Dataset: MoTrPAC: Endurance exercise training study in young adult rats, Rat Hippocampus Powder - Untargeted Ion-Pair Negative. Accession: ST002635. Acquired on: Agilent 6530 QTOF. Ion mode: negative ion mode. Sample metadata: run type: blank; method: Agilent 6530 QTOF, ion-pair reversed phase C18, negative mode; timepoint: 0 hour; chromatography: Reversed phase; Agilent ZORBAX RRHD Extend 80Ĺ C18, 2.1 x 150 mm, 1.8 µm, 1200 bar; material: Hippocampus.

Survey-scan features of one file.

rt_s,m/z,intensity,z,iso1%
144,956.060,8.3e2,-,-
144,631.059,7.9e2,-,-
144,711.978,7.7e2,-,-
144,700.956,7.3e2,-,-
145,704.116,1.2e3,-,-
145,713.962,9.3e2,-,-
145,699.202,8.4e2,-,-
145,607.009,7.7e2,-,-
146,652.921,1.2e3,-,-
146,578.929,1.0e3,-,-
146,605.998,9.6e2,-,-
146,786.967,9.6e2,-,-
146,613.982,9.3e2,-,-
146,816.056,8.9e2,-,-
146,752.037,8.4e2,-,-
146,776.911,8.3e2,-,-
147,549.954,1.2e3,-,-
147,636.966,1.1e3,-,-
147,512.041,1.1e3,-,-
147,778.988,1.1e3,-,-
147,639.974,1.1e3,-,-
147,730.926,1.0e3,-,-
147,818.928,9.7e2,-,-
147,860.935,6.8e2,-,-
148,627.019,1.5e3,-,-
148,577.941,9.5e2,-,-
148,214.860,9.0e2,-,-
148,811.921,6.7e2,-,-
149,732.931,1.8e3,-,-
149,796.892,1.0e3,-,-
149,896.925,1.0e3,-,-
149,687.910,1.0e3,-,-
149,778.929,9.1e2,-,-
149,642.963,8.2e2,-,-
149,435.964,7.6e2,-,-
149,387.027,7.2e2,-,-
150,616.928,1.5e3,-,-
150,628.871,1.4e3,-,-
150,680.959,1.3e3,-,-
150,611.923,1.2e3,-,-
150,774.927,1.1e3,-,-
150,700.938,1.1e3,-,-
150,693.922,1.1e3,-,-
150,812.840,8.9e2,-,-
150,794.878,8.6e2,-,-
150,812.931,7.6e2,-,-
151,644.988,1.8e3,-,-
151,557.975,1.5e3,-,-
151,594.937,1.2e3,-,-
151,514.953,1.2e3,-,-
151,854.908,1.1e3,-,-
151,559.971,1.0e3,-,-
151,478.983,9.0e2,-,-
151,481.987,7.4e2,-,-
152,820.964,1.4e3,-,-
152,654.839,1.3e3,-,-
152,608.907,1.2e3,-,-
152,711.880,1.1e3,-,-
152,596.954,9.9e2,-,-
152,689.906,8.4e2,-,-
152,892.906,8.0e2,-,-
152,635.971,7.7e2,-,-
152,890.845,7.4e2,-,-
153,738.945,1.4e3,-,-
153,593.954,1.4e3,-,-
153,756.945,1.4e3,-,-
153,554.871,1.4e3,-,-
153,721.977,1.2e3,-,-
153,494.937,1.1e3,-,-
153,429.948,1.1e3,-,-
153,472.968,9.8e2,-,-
153,856.923,9.4e2,-,-
153,530.910,8.6e2,-,-
153,434.949,7.7e2,-,-
153,236.972,7.6e2,-,-
153,624.989,7.0e2,-,-
153,617.917,6.9e2,-,-
154,802.975,1.7e3,-,-
154,650.932,1.6e3,-,-
154,572.942,1.2e3,-,-
154,798.956,1.2e3,-,-
154,792.879,1.1e3,-,-
154,694.914,9.9e2,-,-
154,528.902,9.3e2,-,-
154,798.888,9.1e2,-,-
154,695.913,9.0e2,-,-
154,682.955,8.6e2,-,-
154,858.904,8.3e2,-,-
154,870.879,7.5e2,-,-
155,534.918,1.5e3,-,-
155,554.969,1.4e3,-,-
155,511.952,1.3e3,-,-
155,790.890,1.3e3,-,-
155,730.830,1.2e3,-,-
155,785.003,1.0e3,-,-
155,780.924,9.9e2,-,-
155,454.891,9.8e2,-,-
155,642.974,9.5e2,-,-
155,532.979,9.1e2,-,-
155,669.940,8.9e2,-,-
